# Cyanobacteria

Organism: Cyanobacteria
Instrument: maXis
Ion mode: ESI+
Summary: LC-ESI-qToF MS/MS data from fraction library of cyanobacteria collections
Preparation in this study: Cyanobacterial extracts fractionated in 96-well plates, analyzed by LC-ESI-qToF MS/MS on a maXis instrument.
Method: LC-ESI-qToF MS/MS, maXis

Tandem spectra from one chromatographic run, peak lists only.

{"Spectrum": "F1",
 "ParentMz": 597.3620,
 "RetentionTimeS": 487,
 "mz_values": [121.0686, 164.1510, 220.9366, 234.0572, 258.9174, 274.0929, 285.1194, 293.2098, 347.1372, 475.3242, 485.6749, 521.3504, 528.8559, 573.8328],
 "intensity_values": [82, 68, 70, 97, 75, 77, 72, 68, 82, 100, 72, 77, 72, 77]}

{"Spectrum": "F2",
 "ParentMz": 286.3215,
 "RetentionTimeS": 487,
 "mz_values": [97.0999, 106.0893, 113.0602, 183.0362, 190.1631, 220.0937, 220.9355, 221.9368, 264.1329, 267.2597, 268.2933, 272.8186, 284.2930, 284.3315],
 "intensity_values": [34, 23, 24, 28, 22, 25, 24, 26, 28, 24, 23, 23, 100, 51]}

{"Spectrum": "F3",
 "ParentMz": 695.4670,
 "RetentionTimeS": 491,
 "mz_values": [158.9610, 226.9509, 288.9199, 362.9204, 394.3246, 424.8929, 492.8836, 524.7170, 630.4347, 692.4153, 692.4604, 693.2961, 693.4134, 693.4631],
 "intensity_values": [40, 100, 54, 31, 63, 91, 45, 28, 29, 35, 87, 31, 59, 99]}

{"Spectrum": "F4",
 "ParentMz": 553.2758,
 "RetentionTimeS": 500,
 "mz_values": [133.0889, 185.0751, 235.2065, 262.9290, 314.2787, 361.3348, 391.2640, 417.3117, 419.1766, 420.1889, 428.2647, 482.9426, 518.2747, 551.2577],
 "intensity_values": [62, 63, 51, 55, 54, 52, 49, 59, 100, 51, 54, 50, 62, 56]}

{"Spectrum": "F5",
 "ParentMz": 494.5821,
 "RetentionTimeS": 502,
 "mz_values": [100.0500, 226.9516, 240.1212, 288.9258, 311.2844, 314.1276, 342.8506, 347.9133, 361.8311, 376.2072, 446.7151, 470.2456, 478.3844, 492.3116],
 "intensity_values": [39, 68, 31, 100, 31, 39, 33, 43, 36, 42, 39, 32, 32, 33]}

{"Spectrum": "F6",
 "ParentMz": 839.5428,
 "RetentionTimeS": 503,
 "mz_values": [226.9531, 362.9245, 373.1079, 385.1750, 457.1989, 497.3056, 569.3240, 736.4664, 805.5083, 806.5170, 822.4990, 837.4999, 837.5201, 837.5634],
 "intensity_values": [75, 47, 58, 41, 46, 98, 52, 65, 50, 42, 41, 66, 55, 100]}

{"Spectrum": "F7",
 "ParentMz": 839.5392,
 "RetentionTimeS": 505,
 "mz_values": [226.9474, 373.1194, 497.3168, 514.4961, 527.2758, 541.2833, 681.4165, 682.4312, 725.4373, 735.4567, 736.4642, 737.4598, 793.4690, 837.4888],
 "intensity_values": [64, 23, 42, 23, 22, 26, 100, 78, 31, 28, 25, 36, 33, 33]}

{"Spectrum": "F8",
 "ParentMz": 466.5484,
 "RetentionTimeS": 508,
 "mz_values": [135.1150, 179.9948, 187.0111, 213.0296, 229.0772, 240.8594, 242.2859, 270.3351, 296.1935, 334.8630, 355.0134, 399.2110, 463.3024, 464.8127],
 "intensity_values": [48, 45, 50, 43, 54, 51, 48, 55, 52, 41, 42, 52, 100, 46]}

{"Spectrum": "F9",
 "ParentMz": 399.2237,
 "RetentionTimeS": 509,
 "mz_values": [131.0801, 152.1201, 156.1397, 160.0802, 224.1554, 248.9432, 276.9976, 285.2483, 286.3214, 290.1694, 300.1379, 344.1680, 380.0659, 393.0901],
 "intensity_values": [84, 84, 87, 100, 100, 84, 95, 84, 84, 93, 98, 85, 84, 91]}

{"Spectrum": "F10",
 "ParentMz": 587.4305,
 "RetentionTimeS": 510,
 "mz_values": [142.9366, 200.9576, 226.9479, 230.8965, 277.1861, 282.9104, 337.7193, 538.7238, 549.8423, 568.4325, 572.4247, 584.3803, 584.8885, 585.3836],
 "intensity_values": [70, 45, 50, 40, 42, 41, 43, 41, 40, 41, 50, 100, 67, 75]}

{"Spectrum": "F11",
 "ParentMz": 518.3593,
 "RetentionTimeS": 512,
 "mz_values": [144.0737, 176.8660, 211.2093, 222.0035, 270.3086, 277.2094, 314.8409, 320.1452, 322.2279, 379.1623, 473.8304, 475.8771, 515.3849, 516.4031],
 "intensity_values": [34, 34, 24, 28, 28, 30, 28, 26, 26, 28, 28, 30, 100, 47]}

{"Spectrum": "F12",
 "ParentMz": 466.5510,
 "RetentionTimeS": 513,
 "mz_values": [147.0000, 169.0496, 201.0282, 243.2865, 263.0460, 399.2249, 420.2409, 426.2589, 436.2300, 447.7090, 463.2917, 463.7740, 464.2226, 464.3618],
 "intensity_values": [65, 73, 100, 58, 72, 64, 62, 56, 64, 56, 68, 58, 91, 72]}

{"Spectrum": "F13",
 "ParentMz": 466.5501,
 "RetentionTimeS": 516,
 "mz_values": [124.0828, 252.0576, 317.8668, 327.8746, 327.9286, 328.6786, 330.1232, 350.9042, 376.2114, 376.3581, 404.7142, 431.2317, 463.3201, 464.2784],
 "intensity_values": [86, 83, 74, 77, 82, 74, 86, 68, 89, 74, 74, 65, 79, 100]}

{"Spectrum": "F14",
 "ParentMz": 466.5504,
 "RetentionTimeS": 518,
 "mz_values": [108.8541, 242.2823, 251.2083, 275.9084, 312.9225, 337.0683, 357.1677, 408.7229, 412.7557, 424.7516, 450.4238, 453.2366, 463.2997, 464.7170],
 "intensity_values": [57, 61, 61, 54, 53, 53, 63, 58, 100, 60, 53, 58, 56, 58]}

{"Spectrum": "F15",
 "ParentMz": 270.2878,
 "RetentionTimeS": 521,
 "mz_values": [83.9198, 141.1249, 176.9693, 211.8722, 214.1113, 241.0076, 247.9238],
 "intensity_values": [79, 75, 100, 70, 87, 62, 59]}

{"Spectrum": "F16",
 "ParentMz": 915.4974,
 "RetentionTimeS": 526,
 "mz_values": [135.0547, 165.0758, 226.9550, 370.3294, 478.2268, 566.8923, 588.1566, 607.5647, 898.2032, 912.5964, 913.2347, 913.4858, 913.6015, 913.9174],
 "intensity_values": [10, 11, 10, 10, 24, 11, 12, 10, 13, 100, 10, 14, 54, 12]}

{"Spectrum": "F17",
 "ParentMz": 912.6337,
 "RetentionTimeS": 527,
 "mz_values": [149.0092, 226.9446, 282.1177, 424.2479, 424.9655, 454.2163, 478.2283, 480.2321, 537.2975, 580.4126, 683.2197, 831.8931, 909.6393, 910.6607],
 "intensity_values": [65, 88, 63, 60, 59, 59, 79, 63, 61, 63, 59, 59, 100, 83]}

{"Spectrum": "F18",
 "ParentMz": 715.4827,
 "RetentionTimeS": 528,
 "mz_values": [159.0570, 219.8266, 226.9486, 363.2410, 430.9127, 445.9883, 455.1626, 459.2133, 497.3034, 535.5002, 679.5526, 712.4416, 713.3337, 713.4141],
 "intensity_values": [68, 74, 88, 68, 68, 70, 82, 76, 100, 79, 74, 91, 74, 97]}

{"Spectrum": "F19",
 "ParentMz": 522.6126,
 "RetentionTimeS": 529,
 "mz_values": [123.1162, 131.0678, 195.1165, 235.1311, 255.1731, 283.2634, 313.2721, 339.1694, 375.4365, 388.8586, 393.7098, 484.2661, 505.3828, 520.3882],
 "intensity_values": [74, 73, 80, 73, 73, 80, 100, 77, 100, 85, 76, 80, 77, 97]}

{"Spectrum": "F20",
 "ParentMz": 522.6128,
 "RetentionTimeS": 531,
 "mz_values": [135.0825, 153.1008, 163.0750, 197.1535, 207.1341, 209.1322, 222.1606, 283.2687, 298.9908, 337.3575, 358.7119, 363.7115, 466.3707, 487.7928],
 "intensity_values": [100, 94, 76, 81, 79, 86, 81, 84, 78, 91, 91, 92, 78, 79]}

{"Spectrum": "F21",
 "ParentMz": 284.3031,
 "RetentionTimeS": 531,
 "mz_values": [81.9860, 100.1099, 133.0873, 166.8729, 177.9713, 187.0462, 203.1157, 223.0157, 240.2326, 262.0045, 269.1876, 282.2888],
 "intensity_values": [96, 92, 88, 100, 94, 92, 92, 72, 80, 92, 88, 86]}

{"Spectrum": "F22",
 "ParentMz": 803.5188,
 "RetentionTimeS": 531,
 "mz_values": [158.9631, 185.0432, 209.9214, 356.6570, 356.8374, 363.2411, 404.4182, 489.2133, 497.3070, 498.2599, 551.2992, 553.2586, 784.8714, 786.7568],
 "intensity_values": [39, 40, 47, 41, 41, 43, 41, 42, 100, 39, 48, 39, 40, 42]}

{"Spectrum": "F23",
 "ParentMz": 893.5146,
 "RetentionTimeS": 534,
 "mz_values": [146.0582, 147.0429, 182.0345, 183.0255, 187.0684, 200.0492, 406.2108, 408.2262, 831.4219, 857.4700, 861.4526, 862.4645, 863.4662, 864.4737],
 "intensity_values": [64, 66, 74, 100, 52, 65, 70, 53, 91, 52, 90, 62, 58, 80]}

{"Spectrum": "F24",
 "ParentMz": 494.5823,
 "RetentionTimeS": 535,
 "mz_values": [133.0872, 210.0485, 226.9529, 241.2270, 267.1479, 314.1989, 323.0646, 331.2889, 349.1624, 424.2157, 444.7333, 479.1301, 492.5462, 492.7766],
 "intensity_values": [63, 58, 100, 60, 60, 60, 58, 58, 92, 59, 70, 67, 66, 65]}

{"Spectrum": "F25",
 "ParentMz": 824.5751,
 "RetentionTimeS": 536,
 "mz_values": [158.9605, 226.9514, 351.1430, 362.9307, 454.0511, 502.2388, 507.2593, 680.3103, 681.4113, 709.1666, 738.4600, 821.5057, 822.4960, 822.5658],
 "intensity_values": [29, 82, 30, 30, 34, 31, 30, 40, 31, 31, 44, 83, 100, 39]}

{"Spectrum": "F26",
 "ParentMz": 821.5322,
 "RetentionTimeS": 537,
 "mz_values": [158.9517, 176.1047, 200.1653, 301.0867, 373.1418, 471.2826, 497.3088, 545.3582, 569.3346, 573.4012, 603.4664, 681.4068, 789.9863, 818.5253],
 "intensity_values": [62, 48, 100, 45, 51, 48, 56, 54, 62, 47, 45, 53, 53, 60]}

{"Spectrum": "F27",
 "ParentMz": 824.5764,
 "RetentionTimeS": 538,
 "mz_values": [158.9631, 242.9241, 297.0941, 297.8767, 319.1806, 412.8893, 494.2475, 547.3482, 607.8339, 636.7471, 775.4623, 776.4542, 821.5036, 822.5031],
 "intensity_values": [47, 26, 26, 28, 39, 31, 28, 29, 26, 27, 27, 36, 100, 40]}

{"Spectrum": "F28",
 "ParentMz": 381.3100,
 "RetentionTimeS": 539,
 "mz_values": [109.0701, 109.1022, 161.1364, 184.0912, 233.0813, 243.9429, 248.8514, 259.1292, 329.7540, 344.2224, 346.1929, 350.8663, 373.7716, 379.2086],
 "intensity_values": [77, 80, 68, 68, 89, 68, 66, 77, 100, 86, 71, 75, 66, 66]}

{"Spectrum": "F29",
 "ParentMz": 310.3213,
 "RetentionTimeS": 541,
 "mz_values": [111.1168, 114.0919, 125.1021, 128.1050, 142.1236, 149.1345, 156.1394, 163.1489, 193.1944, 209.1893, 268.2611, 275.2721, 276.2769, 293.2829],
 "intensity_values": [13, 30, 13, 12, 22, 12, 17, 11, 12, 12, 12, 23, 16, 100]}

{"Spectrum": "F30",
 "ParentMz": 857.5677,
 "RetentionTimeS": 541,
 "mz_values": [199.1586, 219.0538, 226.9520, 228.1519, 259.0843, 289.9212, 299.1450, 359.1785, 400.2981, 440.9881, 496.2176, 519.2133, 638.7666, 678.3690],
 "intensity_values": [56, 53, 100, 60, 48, 52, 49, 51, 54, 59, 48, 48, 53, 50]}

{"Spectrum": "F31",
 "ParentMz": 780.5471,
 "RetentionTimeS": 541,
 "mz_values": [149.1328, 193.0976, 201.1695, 226.9528, 241.1582, 289.1729, 291.2033, 423.3562, 453.1855, 551.3680, 553.2948, 641.4147, 697.7387, 708.4551],
 "intensity_values": [70, 79, 67, 99, 67, 73, 100, 83, 86, 68, 70, 76, 70, 76]}

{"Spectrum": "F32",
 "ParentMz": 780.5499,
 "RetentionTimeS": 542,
 "mz_values": [137.0622, 208.1315, 226.9522, 313.2777, 314.2814, 357.0923, 362.9294, 424.3578, 497.3117, 528.2255, 583.3780, 679.9196, 700.2957, 778.4634],
 "intensity_values": [43, 49, 100, 55, 41, 45, 48, 48, 45, 43, 62, 48, 43, 77]}

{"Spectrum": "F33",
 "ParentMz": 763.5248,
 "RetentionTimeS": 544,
 "mz_values": [147.0502, 157.1001, 225.1089, 226.9495, 285.2461, 354.1201, 404.1010, 469.2769, 475.2724, 485.2455, 586.5105, 674.3112, 760.3558, 760.5369],
 "intensity_values": [24, 33, 28, 73, 37, 24, 26, 100, 26, 26, 30, 25, 24, 33]}

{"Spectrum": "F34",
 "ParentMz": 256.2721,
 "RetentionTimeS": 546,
 "mz_values": [99.0611, 103.1124, 107.0861, 152.0435, 160.8284, 161.9634, 197.0301, 215.0200, 223.1369, 234.8436, 237.2220, 238.2512, 240.2659],
 "intensity_values": [44, 57, 62, 47, 54, 62, 54, 60, 44, 49, 46, 100, 63]}

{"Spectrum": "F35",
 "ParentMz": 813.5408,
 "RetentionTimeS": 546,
 "mz_values": [172.1158, 222.2224, 275.0791, 286.2397, 300.1990, 313.2638, 538.5055, 583.5316, 620.5316, 764.5162, 780.3436, 781.5141, 809.5245, 810.5357],
 "intensity_values": [57, 67, 56, 56, 62, 100, 71, 57, 58, 59, 58, 59, 80, 76]}

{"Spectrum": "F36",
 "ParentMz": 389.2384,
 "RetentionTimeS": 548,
 "mz_values": [93.0722, 188.9146, 247.1059, 259.2043, 275.0461, 275.1242, 285.2430, 331.1548, 333.1711, 349.1739, 381.2279, 381.7334, 382.2325, 386.2427],
 "intensity_values": [16, 15, 15, 20, 15, 23, 31, 19, 23, 50, 100, 92, 15, 22]}

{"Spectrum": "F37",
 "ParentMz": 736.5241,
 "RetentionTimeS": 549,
 "mz_values": [123.1112, 173.1301, 207.1448, 217.1580, 229.1363, 285.2427, 479.3721, 513.4520, 519.3976, 541.4689, 559.4304, 560.4353, 577.4391, 721.4918],
 "intensity_values": [28, 30, 32, 27, 41, 100, 57, 28, 71, 28, 42, 31, 50, 29]}

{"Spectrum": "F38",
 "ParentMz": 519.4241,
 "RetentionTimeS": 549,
 "mz_values": [93.0721, 103.0739, 177.1354, 217.1568, 221.0934, 270.3116, 271.3161, 286.2495, 291.1944, 297.7729, 418.7761, 490.9516, 503.4105, 517.3009],
 "intensity_values": [58, 43, 58, 51, 48, 68, 45, 47, 72, 58, 59, 48, 100, 82]}

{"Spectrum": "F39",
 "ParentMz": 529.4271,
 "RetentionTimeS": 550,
 "mz_values": [220.9366, 226.9578, 237.0411, 314.1235, 326.8871, 398.7107, 405.9631, 446.3569, 472.2621, 495.3446, 526.3240, 526.8354, 527.3873, 527.8179],
 "intensity_values": [80, 94, 83, 83, 100, 89, 87, 93, 78, 80, 89, 98, 85, 78]}

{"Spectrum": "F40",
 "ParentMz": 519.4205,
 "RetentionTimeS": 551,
 "mz_values": [212.0886, 226.1970, 236.0128, 270.3111, 310.2840, 339.2852, 352.1829, 361.8607, 378.8705, 459.4207, 476.2359, 488.8949, 517.3011, 517.3842],
 "intensity_values": [38, 47, 51, 100, 39, 47, 42, 41, 46, 40, 42, 46, 44, 72]}

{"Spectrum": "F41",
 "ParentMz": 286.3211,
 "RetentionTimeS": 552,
 "mz_values": [66.9177, 97.1042, 113.1326, 147.0792, 151.0244, 186.0754, 196.2264, 205.0596, 252.1455, 252.2877, 263.1646, 268.9615, 284.2980, 284.3300],
 "intensity_values": [22, 19, 22, 19, 29, 23, 26, 26, 20, 27, 22, 19, 100, 25]}

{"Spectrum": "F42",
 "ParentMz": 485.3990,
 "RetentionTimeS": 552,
 "mz_values": [121.0971, 184.8856, 228.0894, 262.9839, 286.2160, 378.7312, 404.2330, 409.0402, 411.2405, 417.8810, 441.2051, 451.2852, 483.2882, 483.5332],
 "intensity_values": [97, 68, 77, 74, 77, 68, 97, 84, 74, 100, 91, 93, 89, 75]}

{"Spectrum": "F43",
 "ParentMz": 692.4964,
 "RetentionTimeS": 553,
 "mz_values": [226.9474, 236.9338, 296.3599, 327.8700, 343.2000, 381.2857, 385.2388, 398.2578, 530.2756, 624.1698, 632.8951, 660.4621, 690.5543, 690.8691],
 "intensity_values": [90, 44, 45, 45, 61, 49, 100, 46, 47, 45, 44, 42, 46, 44]}

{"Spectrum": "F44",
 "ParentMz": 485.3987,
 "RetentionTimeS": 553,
 "mz_values": [227.0686, 316.1794, 325.3167, 385.2452, 387.2515, 397.7695, 420.8923, 461.2693, 465.7848, 475.3199, 482.5450, 482.8112, 483.3754, 483.4104],
 "intensity_values": [63, 60, 56, 56, 74, 54, 82, 78, 100, 66, 57, 75, 71, 66]}

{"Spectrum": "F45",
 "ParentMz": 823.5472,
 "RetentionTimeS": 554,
 "mz_values": [226.9483, 301.0953, 386.2300, 457.2095, 497.3058, 569.3251, 583.3419, 735.4304, 736.4150, 736.4512, 737.4607, 755.5036, 777.4794, 821.5047],
 "intensity_values": [67, 80, 69, 68, 90, 94, 71, 65, 55, 91, 61, 85, 100, 62]}

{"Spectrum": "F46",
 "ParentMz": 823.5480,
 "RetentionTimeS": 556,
 "mz_values": [157.0976, 226.9491, 301.0856, 362.9226, 466.5334, 481.1295, 497.3083, 498.3096, 735.4562, 737.4509, 756.4892, 759.8401, 820.4688, 821.5008],
 "intensity_values": [39, 47, 100, 41, 45, 39, 60, 39, 58, 49, 41, 41, 66, 61]}

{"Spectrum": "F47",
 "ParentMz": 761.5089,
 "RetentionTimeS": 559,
 "mz_values": [123.1202, 226.9477, 285.2372, 313.2709, 315.1879, 400.7839, 403.1937, 404.9217, 469.2779, 492.8765, 522.5897, 533.2715, 680.4280, 758.5092],
 "intensity_values": [36, 77, 46, 49, 84, 32, 36, 37, 100, 39, 42, 65, 34, 40]}

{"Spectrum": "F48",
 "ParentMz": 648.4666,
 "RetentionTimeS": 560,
 "mz_values": [169.1216, 181.0770, 226.9520, 255.1787, 264.0274, 283.1709, 291.1966, 322.3450, 381.3149, 383.0110, 447.2760, 497.3575, 537.9424, 645.4849],
 "intensity_values": [48, 43, 39, 47, 46, 39, 42, 42, 43, 39, 100, 43, 39, 59]}

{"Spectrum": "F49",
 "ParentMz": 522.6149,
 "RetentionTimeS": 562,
 "mz_values": [162.1130, 251.2240, 259.1421, 267.0887, 270.3152, 388.1887, 424.2269, 451.1378, 475.3860, 491.2834, 511.3900, 516.3430, 520.5861, 520.8110],
 "intensity_values": [45, 43, 40, 40, 100, 45, 41, 42, 45, 39, 40, 55, 59, 43]}

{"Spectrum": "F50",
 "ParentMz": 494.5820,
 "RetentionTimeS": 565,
 "mz_values": [158.9655, 188.1007, 221.1708, 226.9532, 242.9262, 256.2576, 288.9207, 302.9500, 376.6860, 384.7076, 402.6868, 422.3683, 455.1259, 493.0078],
 "intensity_values": [31, 36, 27, 100, 29, 27, 73, 30, 29, 31, 29, 27, 38, 31]}

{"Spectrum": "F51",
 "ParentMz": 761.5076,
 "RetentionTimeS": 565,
 "mz_values": [369.2040, 416.8532, 466.5377, 469.2823, 481.2438, 481.5363, 488.8694, 522.5944, 524.5962, 533.2681, 553.8852, 554.8644, 749.5092, 759.4738],
 "intensity_values": [32, 32, 30, 100, 32, 26, 26, 39, 26, 49, 30, 27, 28, 38]}

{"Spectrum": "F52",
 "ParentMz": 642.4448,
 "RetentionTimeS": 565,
 "mz_values": [155.0271, 227.1981, 229.1579, 329.0969, 351.1462, 360.2054, 387.1819, 458.8653, 504.8324, 505.1588, 505.2214, 598.4117, 631.9357, 640.4007],
 "intensity_values": [86, 74, 63, 77, 75, 78, 72, 63, 74, 65, 83, 100, 65, 80]}

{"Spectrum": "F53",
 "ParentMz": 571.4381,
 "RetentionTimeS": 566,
 "mz_values": [135.0498, 231.0655, 237.1394, 287.1461, 288.9328, 293.2308, 307.2599, 343.1379, 362.9219, 462.0824, 505.1138, 553.3418, 561.7665, 569.3903],
 "intensity_values": [80, 61, 69, 100, 93, 83, 82, 70, 72, 62, 76, 86, 82, 62]}

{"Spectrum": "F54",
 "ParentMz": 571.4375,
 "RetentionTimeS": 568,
 "mz_values": [142.9417, 230.0385, 235.1216, 287.1532, 314.2796, 362.9186, 371.1953, 420.1509, 522.3130, 545.1209, 545.6786, 554.3073, 568.2758, 569.3167],
 "intensity_values": [100, 52, 85, 54, 63, 53, 61, 55, 53, 52, 62, 54, 59, 52]}

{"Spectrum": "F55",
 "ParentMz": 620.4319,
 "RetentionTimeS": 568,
 "mz_values": [166.0898, 174.9393, 239.1788, 267.1150, 335.2881, 395.2783, 483.8407, 540.4478, 576.8464, 578.5634, 617.4509, 617.9257, 618.4233, 618.4634],
 "intensity_values": [40, 33, 36, 37, 34, 35, 35, 35, 35, 35, 100, 40, 47, 56]}

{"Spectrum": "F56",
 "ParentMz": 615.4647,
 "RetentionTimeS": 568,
 "mz_values": [166.0872, 298.1767, 300.2651, 364.7253, 441.4988, 529.3657, 546.5389, 557.4426, 600.6196, 609.4160, 612.1888, 612.8980, 613.4351, 613.5307],
 "intensity_values": [39, 36, 44, 36, 35, 35, 37, 35, 40, 53, 42, 35, 100, 41]}

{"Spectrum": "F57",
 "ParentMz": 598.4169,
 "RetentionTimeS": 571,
 "mz_values": [226.9519, 232.1295, 235.1345, 286.2468, 305.8710, 362.9260, 402.2971, 424.9092, 433.3099, 455.3267, 457.0507, 587.9090, 595.9223, 596.4176],
 "intensity_values": [49, 23, 22, 24, 26, 35, 23, 25, 22, 22, 22, 32, 34, 100]}

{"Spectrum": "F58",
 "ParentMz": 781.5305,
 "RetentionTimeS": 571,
 "mz_values": [201.0540, 226.9544, 269.1822, 306.8986, 371.1687, 469.2773, 470.2863, 541.2988, 652.4158, 679.3981, 693.4243, 763.4958, 764.4911, 779.5087],
 "intensity_values": [38, 72, 39, 53, 86, 68, 49, 100, 74, 66, 79, 41, 39, 86]}

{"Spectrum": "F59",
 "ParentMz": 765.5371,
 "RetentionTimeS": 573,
 "mz_values": [155.1044, 158.9694, 288.9269, 313.2755, 469.2739, 470.2804, 492.9004, 522.6103, 537.2984, 566.8914, 629.4337, 719.4797, 761.4844, 763.4943],
 "intensity_values": [20, 19, 24, 23, 100, 21, 27, 18, 38, 22, 19, 20, 28, 31]}

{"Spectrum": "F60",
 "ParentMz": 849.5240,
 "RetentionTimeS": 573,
 "mz_values": [172.1400, 220.1752, 317.2114, 375.2632, 469.2811, 553.2933, 554.2922, 671.4957, 695.4198, 781.5062, 782.5113, 803.4846, 804.4866, 805.4938],
 "intensity_values": [44, 31, 44, 32, 69, 63, 35, 32, 29, 100, 75, 70, 47, 32]}
